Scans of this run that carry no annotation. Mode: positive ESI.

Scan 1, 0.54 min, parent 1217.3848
[[163.0607, 39]; [204.0828, 44]; [205.0891, 16]; [325.1127, 162]; [343.1254, 118]; [353.0829, 16]; [360.1524, 39]; [361.1553, 32]; [362.0976, 968]; [362.1870, 21]; [362.8016, 17]; [363.1021, 117]; [364.0870, 27]; [365.1079, 174]; [366.1060, 32]; [387.0908, 20]; [487.1696, 16]; [533.0999, 22]; [533.1555, 1000]; [533.6563, 358]; [534.1552, 99]; [534.6722, 31]; [535.1522, 43]; [704.2073, 82]; [704.7154, 55]; [705.2212, 39]; [876.2982, 42]; [877.3027, 31]]

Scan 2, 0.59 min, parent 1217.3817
[[163.0633, 57]; [164.0595, 21]; [325.1157, 56]; [325.1553, 24]; [343.1255, 67]; [360.1622, 23]; [361.9294, 25]; [362.0972, 1000]; [363.0982, 89]; [365.1061, 227]; [366.1104, 43]; [508.6595, 24]; [512.1937, 35]; [533.0880, 25]; [533.1556, 887]; [533.6571, 438]; [534.1617, 97]; [534.6507, 47]; [535.1535, 47]; [704.2042, 148]; [704.6990, 26]; [705.2064, 37]; [705.7120, 23]; [707.2300, 34]; [875.2059, 22]; [876.2986, 62]; [877.2835, 22]; [878.2997, 26]]

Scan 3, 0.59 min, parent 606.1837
[[146.0584, 52]; [163.0577, 43]; [182.0330, 65]; [191.0360, 159]; [192.0543, 43]; [193.0370, 48]; [197.0286, 43]; [200.0389, 42]; [263.0580, 101]; [264.0647, 264]; [267.0811, 56]; [267.1733, 44]; [272.0636, 115]; [279.0413, 95]; [280.0483, 56]; [281.0680, 143]; [304.0916, 41]; [336.0459, 42]; [338.0010, 51]; [340.0204, 46]; [344.0920, 80]; [353.0902, 136]; [362.0963, 1000]; [363.0643, 65]; [363.0978, 66]; [364.0952, 116]; [365.1006, 136]; [435.1150, 52]]

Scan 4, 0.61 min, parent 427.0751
[[143.0018, 108]; [152.9862, 75]; [159.0004, 90]; [161.0191, 48]; [170.1202, 49]; [170.9933, 97]; [185.0086, 78]; [185.0578, 47]; [189.0011, 135]; [200.0502, 58]; [201.0109, 83]; [203.0256, 49]; [207.0140, 51]; [219.0159, 212]; [230.9766, 49]; [237.0339, 128]; [255.0374, 48]; [261.0297, 681]; [262.0295, 57]; [263.0301, 47]; [279.0384, 1000]; [280.0491, 104]; [307.0244, 56]; [307.0521, 55]; [321.0604, 47]; [344.0851, 49]; [353.1039, 62]; [365.1108, 73]]

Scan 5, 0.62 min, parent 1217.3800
[[145.0485, 47]; [163.0553, 49]; [204.0914, 33]; [325.1116, 50]; [343.1240, 93]; [360.1452, 62]; [362.0317, 23]; [362.0979, 1000]; [363.0999, 63]; [365.1062, 130]; [366.1172, 44]; [366.1670, 21]; [366.3072, 31]; [389.0832, 21]; [448.0792, 20]; [468.9504, 22]; [533.1550, 640]; [533.6617, 198]; [534.1567, 94]; [534.6546, 47]; [535.1443, 60]; [600.8696, 21]; [659.3837, 24]; [685.2532, 22]; [704.2027, 36]; [704.6965, 23]; [707.2092, 31]; [876.3024, 52]]

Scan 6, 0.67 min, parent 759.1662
[[189.0087, 59]; [261.0290, 157]; [261.1438, 61]; [262.0251, 71]; [279.0367, 537]; [279.0753, 82]; [280.0367, 134]; [291.0416, 78]; [321.0497, 414]; [322.0512, 111]; [364.0868, 60]; [365.1109, 63]; [393.0665, 116]; [399.0517, 55]; [417.0552, 391]; [418.0497, 136]; [419.0484, 88]; [435.0566, 557]; [437.0525, 159]; [444.1413, 60]; [459.1084, 58]; [483.1034, 1000]; [484.1107, 55]; [543.1089, 74]; [557.9993, 59]; [560.5247, 71]; [603.1354, 478]; [604.1512, 173]]

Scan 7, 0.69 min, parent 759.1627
[[158.9960, 101]; [161.0182, 85]; [261.0300, 325]; [273.0259, 51]; [279.0402, 357]; [297.0487, 59]; [305.0171, 88]; [321.0507, 554]; [359.0114, 51]; [365.1051, 152]; [366.1373, 65]; [393.0597, 51]; [417.0511, 353]; [419.0376, 93]; [435.0654, 243]; [436.0612, 48]; [437.0490, 245]; [438.0563, 144]; [441.0926, 63]; [453.0015, 57]; [483.0997, 1000]; [484.0994, 123]; [485.1028, 81]; [497.0609, 67]; [539.5608, 54]; [603.1420, 317]; [604.1429, 130]; [663.1899, 49]]

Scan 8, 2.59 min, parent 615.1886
[[154.0537, 21]; [184.0524, 16]; [241.9078, 20]; [279.0923, 30]; [301.0729, 118]; [302.0799, 32]; [323.0808, 20]; [334.1741, 17]; [337.1049, 1000]; [337.2986, 20]; [338.1089, 313]; [338.1518, 28]; [339.1105, 33]; [371.0668, 29]; [389.0298, 17]; [399.9579, 21]; [423.0735, 17]; [423.1405, 18]; [429.0318, 16]; [432.4698, 20]; [449.0304, 16]; [462.2577, 19]; [477.0913, 17]; [480.0074, 26]; [493.0436, 22]; [515.9550, 21]; [542.5450, 17]; [599.1838, 19]]

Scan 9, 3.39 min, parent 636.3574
[[110.0717, 500]; [169.1341, 223]; [181.0970, 268]; [183.1503, 726]; [205.1166, 312]; [208.1068, 401]; [209.0935, 241]; [211.1440, 349]; [252.1111, 324]; [294.1817, 498]; [322.1760, 317]; [334.1877, 234]; [363.2076, 421]; [365.2145, 246]; [379.1736, 260]; [392.2273, 265]; [393.2144, 407]; [394.2183, 183]; [420.2275, 1000]; [420.7307, 351]; [421.2351, 263]; [448.2317, 559]; [468.7543, 391]; [469.2525, 259]; [511.7920, 189]; [525.3074, 338]; [588.3530, 542]; [627.3497, 361]]

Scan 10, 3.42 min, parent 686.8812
[[119.0810, 286]; [183.1487, 193]; [184.1501, 111]; [195.0771, 227]; [196.0757, 131]; [202.1163, 208]; [205.1182, 151]; [211.1454, 475]; [212.1044, 175]; [230.1141, 1000]; [235.0809, 119]; [252.1083, 114]; [282.1848, 281]; [283.1901, 133]; [306.1996, 161]; [334.1890, 308]; [365.2022, 361]; [413.7386, 313]; [414.2285, 217]; [448.2331, 268]; [456.7809, 187]; [462.2500, 133]; [545.2789, 174]; [572.3300, 430]; [572.8264, 215]; [615.3535, 190]; [622.0297, 154]; [658.3804, 123]]

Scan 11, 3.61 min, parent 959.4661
[[86.1003, 30]; [171.0770, 29]; [183.1483, 224]; [184.1526, 31]; [189.1238, 92]; [211.1442, 207]; [212.1478, 34]; [286.1765, 1000]; [287.1797, 182]; [302.1757, 30]; [385.2448, 60]; [386.2569, 19]; [765.0240, 21]; [788.9078, 19]; [826.1195, 28]; [830.1437, 20]; [830.8914, 23]; [858.3985, 56]; [858.6531, 25]; [858.9030, 30]; [858.9601, 24]; [859.1666, 31]; [859.4127, 36]; [887.6710, 21]; [930.4250, 22]]

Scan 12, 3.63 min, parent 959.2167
[[143.1158, 21]; [169.0939, 24]; [171.0763, 20]; [171.1198, 19]; [183.1516, 189]; [184.1537, 51]; [189.1214, 35]; [211.1453, 227]; [212.1494, 45]; [215.1417, 23]; [284.1611, 24]; [286.1765, 1000]; [287.1804, 176]; [302.1747, 20]; [385.2470, 49]; [680.3356, 21]; [729.3384, 23]; [763.5922, 21]; [763.9390, 20]; [764.6817, 23]; [787.8615, 28]; [807.3587, 33]; [826.1515, 32]; [826.3796, 19]; [830.3770, 31]; [858.4039, 54]; [858.9021, 45]; [859.4153, 34]]

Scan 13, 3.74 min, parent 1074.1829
[[183.1482, 476]; [189.1241, 151]; [211.1454, 262]; [212.1457, 78]; [229.1544, 47]; [244.0927, 63]; [252.1332, 63]; [259.0890, 50]; [286.1752, 1000]; [287.1716, 107]; [385.2428, 126]; [630.3716, 47]; [735.7703, 56]; [745.3027, 54]; [774.6556, 52]; [812.3668, 56]; [839.3804, 73]; [845.7217, 75]; [868.3956, 54]; [868.7057, 52]; [869.5172, 58]; [896.1172, 50]; [902.7910, 52]; [934.4250, 61]; [945.7440, 70]; [979.1381, 70]; [979.4868, 53]; [979.8057, 50]]

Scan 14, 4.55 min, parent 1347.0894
[[143.1185, 275]; [169.1360, 351]; [171.1155, 193]; [268.1657, 288]; [325.1877, 991]; [368.2346, 199]; [396.2236, 1000]; [397.2284, 256]; [509.3094, 448]; [510.3119, 345]; [566.3273, 374]; [567.3334, 251]; [622.3865, 432]; [679.4073, 295]; [680.4124, 191]; [693.4249, 265]; [784.9491, 252]; [785.4565, 280]; [792.5011, 428]; [905.5800, 280]; [1143.6545, 350]; [1144.6689, 214]; [1212.6479, 191]; [1289.7360, 200]; [1290.0408, 300]; [1290.3811, 227]; [1290.7070, 340]; [1347.0767, 837]]

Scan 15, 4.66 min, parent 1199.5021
[[157.1353, 510]; [169.1318, 484]; [183.1484, 577]; [197.1264, 336]; [205.1183, 530]; [211.1452, 592]; [226.1180, 522]; [226.1537, 589]; [280.1645, 503]; [282.1775, 556]; [298.1766, 344]; [323.1714, 1000]; [354.1789, 903]; [408.2242, 486]; [426.2339, 536]; [448.2325, 348]; [453.2488, 323]; [572.3231, 438]; [573.3351, 333]; [729.3983, 402]; [784.9559, 521]; [785.4369, 582]; [862.4812, 604]; [863.4901, 309]; [905.4910, 330]; [933.5143, 323]; [1143.6462, 978]; [1144.6567, 752]]

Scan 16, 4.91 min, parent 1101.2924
[[86.0964, 152]; [138.0524, 124]; [169.1365, 164]; [171.1475, 155]; [183.1505, 194]; [198.1214, 120]; [199.1452, 389]; [200.1503, 134]; [211.1439, 164]; [212.1410, 125]; [226.1171, 1000]; [226.1571, 138]; [227.1195, 125]; [233.1220, 128]; [257.1225, 138]; [323.1738, 190]; [366.1476, 255]; [436.2596, 225]; [437.2591, 144]; [440.2426, 222]; [458.2608, 183]; [470.2415, 150]; [598.3010, 182]; [683.3867, 128]; [697.3657, 131]; [712.4089, 128]; [788.4205, 130]; [1047.9258, 119]]

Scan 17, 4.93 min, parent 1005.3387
[[110.0720, 202]; [115.0890, 350]; [138.0525, 261]; [168.0620, 183]; [169.1333, 292]; [183.1487, 501]; [197.1274, 175]; [198.1242, 267]; [204.0846, 216]; [211.1457, 503]; [212.1356, 167]; [226.1179, 1000]; [227.1020, 277]; [233.1292, 217]; [286.1451, 169]; [323.1696, 362]; [324.2309, 211]; [325.1877, 172]; [327.1624, 265]; [339.1980, 196]; [366.1359, 232]; [436.2570, 367]; [453.2480, 366]; [511.2825, 160]; [598.2989, 174]; [624.3708, 195]; [625.3765, 185]; [716.3517, 184]]

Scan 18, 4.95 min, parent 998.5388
[[115.0864, 191]; [120.0829, 141]; [136.0741, 140]; [169.1321, 209]; [183.1490, 492]; [198.1232, 271]; [211.1450, 508]; [217.1354, 219]; [226.1188, 1000]; [226.1576, 215]; [227.1088, 146]; [245.1296, 148]; [268.1677, 168]; [323.1717, 263]; [324.2341, 157]; [340.1584, 161]; [354.1745, 177]; [367.2357, 143]; [436.2589, 231]; [453.2477, 257]; [470.2397, 141]; [500.2812, 146]; [511.2881, 173]; [578.2993, 141]; [598.2976, 130]; [697.3648, 153]; [698.3528, 165]; [716.3613, 222]]

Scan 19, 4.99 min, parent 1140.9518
[[169.0968, 139]; [169.1340, 148]; [183.1488, 450]; [204.0897, 102]; [211.1431, 357]; [212.1487, 103]; [217.1360, 153]; [226.1181, 1000]; [226.1519, 108]; [227.1204, 118]; [268.1653, 185]; [318.1443, 99]; [323.1740, 154]; [339.2007, 143]; [340.1619, 126]; [354.1732, 93]; [367.2313, 170]; [408.2654, 100]; [410.2397, 164]; [436.2550, 182]; [453.2502, 117]; [465.2028, 116]; [473.2341, 114]; [511.2888, 166]; [578.2912, 97]; [599.3101, 103]; [624.3662, 181]; [862.4698, 98]]

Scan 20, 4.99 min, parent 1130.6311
[[115.0868, 163]; [138.0532, 141]; [183.1504, 307]; [186.0797, 108]; [198.1232, 213]; [204.0898, 146]; [211.1439, 379]; [212.1453, 148]; [226.1178, 1000]; [240.0992, 118]; [257.1234, 110]; [323.1706, 360]; [327.1676, 198]; [340.1602, 145]; [340.1979, 148]; [419.2278, 131]; [422.2446, 110]; [426.2356, 111]; [436.2542, 418]; [437.2567, 202]; [458.2608, 359]; [459.2618, 134]; [470.2425, 120]; [511.3056, 116]; [598.2964, 240]; [697.3642, 128]; [893.5027, 114]; [1059.6306, 145]]

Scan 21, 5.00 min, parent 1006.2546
[[115.0873, 215]; [136.0759, 195]; [169.1334, 169]; [183.1497, 525]; [197.1270, 149]; [198.1246, 248]; [211.1441, 501]; [217.1327, 147]; [226.1189, 1000]; [227.1198, 196]; [245.1309, 201]; [261.1226, 150]; [268.1631, 187]; [282.1795, 161]; [309.1537, 133]; [318.1446, 136]; [323.1724, 217]; [327.1648, 172]; [339.2022, 133]; [340.1646, 177]; [354.1762, 185]; [410.2420, 185]; [422.2368, 139]; [436.2552, 263]; [453.2473, 203]; [578.2927, 152]; [624.3744, 207]; [889.5382, 133]]

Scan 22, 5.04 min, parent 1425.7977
[[183.1496, 428]; [198.1244, 186]; [211.1439, 371]; [226.1192, 1000]; [227.1219, 157]; [257.1242, 128]; [323.1697, 271]; [327.1647, 273]; [339.2034, 134]; [342.1806, 134]; [408.2625, 221]; [436.2546, 793]; [437.2596, 260]; [440.2502, 128]; [470.2420, 172]; [511.2884, 502]; [598.3021, 202]; [624.3652, 369]; [625.3881, 127]; [640.3724, 255]; [640.8828, 205]; [697.3695, 247]; [721.4265, 148]; [862.4770, 177]; [1059.6135, 189]; [1190.1625, 170]; [1190.4091, 214]; [1190.6694, 138]]

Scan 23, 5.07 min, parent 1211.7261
[[110.0697, 164]; [120.0818, 191]; [136.0773, 236]; [183.1480, 469]; [197.1291, 156]; [198.1236, 297]; [211.1426, 377]; [212.1494, 225]; [226.1193, 1000]; [226.1494, 172]; [257.1261, 176]; [260.1047, 280]; [280.1653, 161]; [282.1814, 155]; [294.1811, 246]; [323.1682, 290]; [340.1550, 187]; [367.2320, 176]; [408.2573, 240]; [436.2554, 781]; [438.2361, 185]; [470.2417, 158]; [523.3201, 159]; [566.3246, 210]; [598.3074, 335]; [624.3669, 301]; [1060.6034, 159]; [1143.6414, 329]]

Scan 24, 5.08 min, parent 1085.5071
[[159.0883, 233]; [169.1318, 250]; [183.1492, 717]; [197.1311, 339]; [198.1221, 548]; [211.1432, 672]; [217.1321, 384]; [226.1192, 1000]; [226.1491, 227]; [233.1285, 216]; [245.1269, 260]; [261.1263, 261]; [323.1746, 333]; [327.1715, 246]; [340.1886, 210]; [354.1756, 407]; [408.2661, 213]; [436.2504, 308]; [453.2473, 292]; [509.3086, 262]; [511.2895, 480]; [578.2979, 222]; [598.2941, 275]; [624.3685, 267]; [683.3743, 211]; [697.3653, 218]; [698.3761, 240]; [862.4644, 206]]

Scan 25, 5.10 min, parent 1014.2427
[[129.1002, 134]; [169.1372, 124]; [183.1485, 425]; [198.1229, 238]; [211.1446, 468]; [215.1391, 132]; [217.1320, 193]; [226.1185, 1000]; [226.1519, 137]; [243.1460, 173]; [294.1785, 124]; [309.1556, 119]; [323.1741, 151]; [327.1670, 232]; [339.2020, 186]; [354.1762, 170]; [355.1764, 142]; [436.2522, 367]; [453.2402, 217]; [470.2414, 199]; [507.2244, 122]; [511.2939, 190]; [533.3074, 143]; [598.3027, 207]; [624.3668, 299]; [640.3928, 156]; [697.3607, 130]; [889.5322, 135]]

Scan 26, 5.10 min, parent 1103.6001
[[101.0723, 193]; [136.0758, 198]; [183.1503, 586]; [186.0770, 182]; [197.1277, 311]; [199.1405, 261]; [211.1442, 697]; [212.1437, 252]; [215.1380, 183]; [217.1329, 197]; [226.1194, 1000]; [227.1189, 214]; [228.1187, 184]; [245.1255, 218]; [260.1034, 250]; [268.1672, 188]; [323.1688, 304]; [327.1675, 192]; [354.1756, 390]; [408.2603, 244]; [410.2357, 186]; [436.2562, 318]; [440.2529, 233]; [453.2459, 237]; [470.2331, 221]; [511.2878, 327]; [598.3073, 207]; [624.3717, 352]]

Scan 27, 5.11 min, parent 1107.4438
[[110.0707, 107]; [115.0854, 104]; [183.1503, 479]; [198.1263, 124]; [211.1433, 303]; [215.1388, 145]; [226.1183, 1000]; [233.1274, 97]; [261.1261, 95]; [268.1667, 115]; [323.1713, 220]; [324.1759, 104]; [327.1649, 179]; [339.1987, 108]; [354.1766, 134]; [371.1362, 89]; [388.1627, 88]; [397.2181, 112]; [436.2551, 303]; [453.2461, 192]; [470.2496, 138]; [507.2263, 97]; [511.2794, 126]; [598.3088, 162]; [624.3718, 196]; [697.3593, 117]; [1030.5393, 104]; [1059.6176, 162]]

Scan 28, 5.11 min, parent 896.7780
[[115.0857, 166]; [136.0760, 201]; [169.1326, 129]; [183.1483, 614]; [197.1266, 162]; [198.1236, 389]; [200.1351, 156]; [204.0877, 126]; [211.1453, 583]; [212.1414, 183]; [226.1192, 1000]; [226.1585, 153]; [227.1247, 233]; [245.1269, 141]; [268.1311, 209]; [268.1655, 156]; [323.1754, 128]; [324.2275, 188]; [327.1685, 285]; [340.1608, 148]; [354.1804, 202]; [367.2301, 139]; [410.2404, 154]; [436.2571, 190]; [484.2527, 170]; [511.2871, 182]; [624.3718, 218]; [697.3678, 237]]

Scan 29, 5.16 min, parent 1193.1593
[[183.1481, 582]; [197.1270, 217]; [211.1439, 259]; [226.1189, 1000]; [268.1315, 330]; [286.1385, 487]; [309.1541, 260]; [323.1704, 250]; [327.1646, 300]; [354.1783, 289]; [355.1777, 195]; [371.2260, 173]; [381.2128, 356]; [399.2215, 413]; [436.2587, 700]; [453.2430, 256]; [458.2603, 187]; [507.2201, 177]; [511.2843, 446]; [552.3088, 179]; [598.2988, 288]; [624.3698, 464]; [697.3630, 256]; [784.9431, 188]; [946.5331, 183]; [1060.9169, 172]; [1143.6573, 299]; [1144.6462, 183]]

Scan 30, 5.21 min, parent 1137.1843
[[110.0724, 147]; [169.1317, 178]; [183.1478, 301]; [184.1535, 140]; [198.1224, 233]; [211.1451, 569]; [226.1194, 1000]; [227.1217, 190]; [268.1655, 178]; [280.1581, 134]; [323.1667, 234]; [339.2029, 189]; [340.1741, 221]; [354.1828, 234]; [367.2394, 169]; [410.2351, 136]; [436.2519, 228]; [437.2601, 276]; [452.2797, 134]; [453.2469, 339]; [470.2424, 163]; [493.2706, 215]; [538.3353, 138]; [566.3304, 151]; [624.3754, 162]; [683.3740, 141]; [721.4175, 200]; [889.5432, 148]]

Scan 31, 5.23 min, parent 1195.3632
[[101.0718, 190]; [136.0755, 209]; [169.1381, 199]; [183.1498, 496]; [205.1182, 242]; [211.1449, 409]; [213.1595, 176]; [215.1364, 272]; [226.1199, 1000]; [226.1548, 250]; [257.1213, 205]; [260.1051, 167]; [268.1288, 498]; [268.1643, 171]; [323.1707, 445]; [339.2018, 284]; [354.1855, 177]; [367.2351, 188]; [381.2159, 406]; [388.1622, 203]; [399.2263, 271]; [436.2522, 372]; [453.2425, 170]; [466.2423, 170]; [663.4266, 210]; [697.3710, 187]; [1059.6125, 205]; [1143.6525, 341]]

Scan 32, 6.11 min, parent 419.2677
[[164.0315, 23]; [183.0245, 28]; [207.0526, 29]; [211.1032, 32]; [211.1267, 30]; [229.1105, 184]; [230.1129, 35]; [239.0521, 21]; [244.1476, 21]; [245.1033, 21]; [247.1237, 418]; [248.1272, 53]; [251.0706, 27]; [265.1322, 1000]; [266.1352, 48]; [283.1404, 157]; [283.2265, 28]; [289.9215, 27]; [294.0123, 22]; [301.0836, 25]; [333.0698, 22]; [335.1394, 31]; [341.0581, 24]; [346.0428, 21]; [357.2344, 26]; [412.7914, 22]; [417.2483, 28]; [419.2679, 110]]

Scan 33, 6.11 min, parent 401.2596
[[133.9670, 48]; [147.0365, 62]; [163.0125, 52]; [196.8960, 54]; [197.0108, 75]; [211.1004, 186]; [221.9188, 50]; [226.9617, 67]; [229.1118, 337]; [230.9500, 62]; [245.0689, 54]; [246.9237, 48]; [247.1208, 181]; [249.1265, 49]; [249.1567, 204]; [265.1324, 1000]; [266.1370, 115]; [267.1550, 69]; [283.1420, 114]; [288.1441, 103]; [315.9888, 64]; [322.1573, 64]; [331.9659, 47]; [339.2180, 61]; [341.2847, 46]; [357.1109, 49]; [359.2508, 52]; [380.3127, 48]]

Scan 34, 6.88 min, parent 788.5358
[[123.1198, 38]; [155.0108, 28]; [168.0648, 30]; [184.0735, 1000]; [185.0779, 50]; [240.0122, 29]; [263.2362, 33]; [288.1153, 34]; [323.6510, 33]; [328.9279, 31]; [332.8614, 41]; [337.1003, 38]; [337.2738, 39]; [341.0085, 31]; [371.1547, 36]; [376.9542, 34]; [445.8459, 30]; [456.8494, 35]; [582.1675, 30]; [592.2325, 33]; [603.5380, 134]; [604.5443, 41]; [605.5454, 101]; [617.0615, 27]; [691.9319, 31]; [693.9525, 28]; [707.6595, 34]; [769.8295, 36]]

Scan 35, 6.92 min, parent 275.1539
[[84.0799, 20]; [120.9831, 26]; [146.9956, 40]; [149.0236, 15]; [151.0291, 16]; [155.0357, 13]; [177.1020, 12]; [183.0674, 15]; [200.1091, 16]; [201.1190, 21]; [215.0558, 22]; [219.1790, 17]; [233.1105, 13]; [239.1326, 216]; [240.1378, 16]; [257.1420, 236]; [258.1569, 13]; [259.1505, 13]; [261.1330, 35]; [264.1032, 15]; [266.9417, 13]; [275.1531, 1000]]

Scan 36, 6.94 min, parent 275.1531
[[116.9755, 16]; [128.0604, 24]; [128.9843, 14]; [130.9843, 14]; [132.0770, 14]; [137.0201, 13]; [149.0189, 15]; [158.1013, 15]; [167.0359, 15]; [188.9825, 14]; [193.0732, 13]; [201.0467, 17]; [203.0997, 13]; [233.0365, 16]; [233.0678, 18]; [239.0908, 14]; [239.1311, 151]; [240.1326, 29]; [240.1644, 21]; [241.1423, 20]; [242.1613, 15]; [243.0971, 17]; [257.1421, 260]; [258.1510, 49]; [259.1241, 23]; [259.1675, 16]; [273.1362, 17]; [275.1519, 1000]]

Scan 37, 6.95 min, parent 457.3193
[[239.1306, 131]; [240.1328, 18]; [257.1425, 205]; [258.1394, 22]; [275.1524, 1000]; [276.1573, 161]; [277.1844, 82]; [278.1889, 13]; [293.1635, 494]; [294.1661, 48]; [311.1750, 62]]

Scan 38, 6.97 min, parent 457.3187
[[141.0056, 13]; [177.0404, 17]; [179.1455, 13]; [184.0773, 15]; [223.1601, 15]; [239.1324, 107]; [240.1381, 32]; [242.1758, 17]; [257.1440, 225]; [258.0436, 13]; [258.1435, 33]; [275.0937, 16]; [275.1530, 1000]; [275.2083, 21]; [275.3238, 17]; [276.1587, 156]; [277.1852, 54]; [278.1861, 15]; [293.0901, 18]; [293.1632, 514]; [294.1656, 74]; [298.1781, 25]; [311.1709, 52]; [312.1761, 26]; [316.1790, 12]; [343.2400, 12]; [381.0685, 14]; [423.2401, 13]]

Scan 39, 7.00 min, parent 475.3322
[[117.9618, 44]; [139.0640, 54]; [148.9879, 46]; [200.9167, 58]; [224.0168, 43]; [226.0083, 48]; [233.0139, 44]; [239.1293, 136]; [239.8902, 50]; [251.8943, 48]; [257.1420, 481]; [259.1205, 42]; [275.1554, 1000]; [276.1557, 188]; [278.1903, 42]; [279.1956, 46]; [293.1655, 448]; [294.1674, 110]; [311.1729, 50]; [319.9903, 51]; [321.0571, 46]; [335.0266, 50]; [370.1025, 56]; [431.2312, 39]; [449.0951, 51]; [473.3369, 69]]

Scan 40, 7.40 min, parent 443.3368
[[145.0816, 71]; [173.9062, 70]; [174.8947, 57]; [177.0293, 86]; [200.9760, 73]; [214.9140, 69]; [224.9370, 57]; [231.9880, 90]; [250.9696, 64]; [256.0034, 60]; [259.0684, 67]; [295.0896, 79]; [313.9763, 64]; [315.1950, 63]; [331.0986, 61]; [334.9189, 60]; [336.9616, 55]; [338.1230, 55]; [341.1833, 55]; [357.0722, 83]; [359.2885, 64]; [377.1623, 60]; [389.0345, 62]; [392.0352, 60]; [430.3188, 57]; [431.3010, 59]; [441.3259, 55]; [443.3339, 1000]]

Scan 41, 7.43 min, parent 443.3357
[[135.1190, 37]; [151.0009, 38]; [176.8922, 34]; [177.1277, 31]; [181.9893, 43]; [205.0379, 31]; [210.9126, 31]; [212.0151, 34]; [214.9135, 37]; [222.0404, 34]; [264.2607, 29]; [280.9943, 31]; [287.0319, 43]; [296.9187, 30]; [323.2241, 33]; [327.1748, 31]; [337.9343, 33]; [354.2013, 29]; [361.0154, 35]; [378.1639, 45]; [422.3294, 42]; [443.3348, 1000]]

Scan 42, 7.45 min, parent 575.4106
[[90.0667, 31]; [129.9620, 28]; [173.0302, 32]; [181.0833, 69]; [184.0732, 29]; [184.1725, 28]; [196.9213, 24]; [236.9516, 26]; [239.0524, 30]; [262.0343, 25]; [265.2748, 24]; [278.9658, 29]; [295.0275, 28]; [295.0916, 23]; [295.2676, 26]; [304.8406, 24]; [309.1765, 43]; [318.7959, 23]; [360.8475, 27]; [425.1085, 24]; [451.1662, 33]; [485.1423, 29]; [494.8571, 24]; [497.2473, 27]; [522.7874, 25]; [539.0118, 26]; [573.0283, 28]; [575.4117, 1000]]

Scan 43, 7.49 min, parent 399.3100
[[91.0559, 43]; [140.0081, 45]; [148.9636, 39]; [163.0133, 37]; [174.9862, 38]; [177.1274, 42]; [216.9101, 65]; [218.9041, 39]; [228.0766, 45]; [299.1954, 36]; [320.9553, 43]; [333.9380, 35]; [336.2096, 39]; [339.2199, 40]; [381.2711, 35]; [382.3982, 38]; [399.3095, 1000]]

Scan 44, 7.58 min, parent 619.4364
[[125.9937, 59]; [140.0694, 51]; [248.9773, 43]; [269.9401, 64]; [274.9337, 53]; [289.9437, 100]; [309.9543, 62]; [331.9520, 132]; [333.9474, 58]; [337.1051, 53]; [352.9507, 45]; [354.9416, 43]; [372.9631, 44]; [373.9637, 53]; [393.9712, 216]; [411.9809, 53]; [413.9869, 132]; [415.9725, 140]; [434.9763, 46]; [455.9882, 162]; [457.9879, 60]; [475.9981, 193]; [477.9869, 427]; [494.0052, 47]; [540.0033, 1000]; [541.0125, 96]; [558.0184, 363]; [619.4401, 703]]

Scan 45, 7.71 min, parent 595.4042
[[115.9598, 36]; [127.0374, 28]; [199.0593, 28]; [206.9806, 33]; [221.1544, 31]; [242.9646, 35]; [251.0274, 37]; [255.2324, 27]; [258.0551, 27]; [317.1786, 1000]; [317.3346, 33]; [318.1791, 137]; [319.1498, 28]; [335.1317, 35]; [335.1892, 849]; [336.1953, 70]; [336.3411, 30]; [337.1703, 55]; [339.1725, 55]; [339.2846, 38]; [342.2002, 29]; [347.2009, 27]; [362.1845, 31]; [365.1135, 34]; [366.1580, 49]; [383.1496, 29]; [433.1569, 34]; [531.1777, 32]]

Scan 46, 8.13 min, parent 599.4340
[[119.9621, 19]; [125.0959, 25]; [177.1218, 26]; [184.0767, 19]; [227.2370, 16]; [263.2398, 19]; [283.2600, 17]; [285.1468, 18]; [319.1952, 363]; [320.2047, 35]; [321.2353, 22]; [325.2162, 23]; [337.2061, 1000]; [338.2092, 280]; [341.2370, 19]; [355.1717, 17]; [355.2174, 278]; [356.2195, 48]; [357.2140, 24]; [360.2191, 27]; [376.7647, 21]; [430.2950, 16]; [491.9767, 21]; [579.5302, 17]]

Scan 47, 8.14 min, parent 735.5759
[[167.0896, 30]; [171.0034, 29]; [176.0282, 28]; [184.0070, 30]; [184.0720, 406]; [185.0719, 31]; [186.0882, 34]; [203.0263, 33]; [266.0560, 43]; [294.1602, 27]; [305.0896, 58]; [325.1985, 31]; [337.2060, 27]; [337.2481, 30]; [349.1417, 26]; [365.1101, 39]; [377.3855, 29]; [379.1616, 88]; [379.2828, 1000]; [380.2837, 440]; [413.8091, 31]; [423.9591, 33]; [426.3091, 36]; [433.3004, 28]; [455.1385, 37]; [599.5324, 30]; [618.5377, 30]; [733.4207, 31]]

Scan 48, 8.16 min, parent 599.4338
[[205.9298, 22]; [221.1374, 21]; [245.1041, 18]; [249.0945, 20]; [319.1961, 239]; [320.1932, 42]; [321.2136, 22]; [322.2267, 17]; [337.2059, 1000]; [337.2594, 26]; [338.2071, 277]; [339.2082, 39]; [339.2402, 31]; [355.2159, 248]; [356.2170, 44]; [357.2306, 18]; [360.2113, 17]; [361.2224, 17]; [363.0659, 19]; [474.7406, 20]; [480.7299, 24]; [530.5314, 20]; [597.5056, 25]]

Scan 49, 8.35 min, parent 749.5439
[[109.1006, 31]; [147.1203, 37]; [153.9774, 30]; [164.1120, 36]; [165.0850, 29]; [184.0361, 42]; [184.0740, 303]; [197.0477, 46]; [211.1274, 30]; [245.0455, 34]; [265.2813, 33]; [282.0099, 31]; [335.0018, 47]; [338.0994, 31]; [361.2737, 40]; [366.1869, 32]; [376.9691, 30]; [405.0312, 45]; [421.1609, 35]; [460.2671, 29]; [537.9186, 35]; [549.7880, 29]; [558.2816, 38]; [605.5444, 86]; [606.5513, 93]; [673.7874, 44]; [711.9674, 29]; [749.5359, 1000]]

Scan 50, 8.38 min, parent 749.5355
[[121.1044, 45]; [139.1091, 48]; [146.9813, 41]; [174.1356, 55]; [184.0727, 640]; [266.9307, 51]; [274.0995, 69]; [284.8375, 45]; [292.3166, 55]; [322.1510, 51]; [327.0193, 52]; [328.2798, 59]; [361.2729, 58]; [371.0865, 44]; [372.1617, 52]; [391.9090, 57]; [418.2394, 44]; [456.2588, 47]; [496.2051, 52]; [515.3973, 47]; [535.7322, 47]; [605.5554, 107]; [606.5495, 63]; [612.1695, 46]; [745.5504, 50]; [749.5348, 1000]]

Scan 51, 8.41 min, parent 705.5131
[[184.0723, 185]; [192.9893, 25]; [195.1358, 27]; [202.9800, 33]; [204.0847, 37]; [220.9679, 40]; [263.8872, 26]; [265.0985, 45]; [265.2738, 54]; [273.2205, 30]; [296.9833, 42]; [327.2531, 33]; [339.2948, 45]; [351.0558, 26]; [354.2654, 26]; [360.9731, 28]; [383.1399, 37]; [390.0271, 26]; [453.1497, 25]; [625.9255, 26]; [651.9040, 28]; [705.5113, 1000]]

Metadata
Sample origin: Homo sapiens
MS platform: maXis
Extract: methanol-water (4:1)
Material: breast milk
Method: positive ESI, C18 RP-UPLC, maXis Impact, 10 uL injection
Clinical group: healthy
Keywords: breast milk, GNPS, SEED CMI
Repository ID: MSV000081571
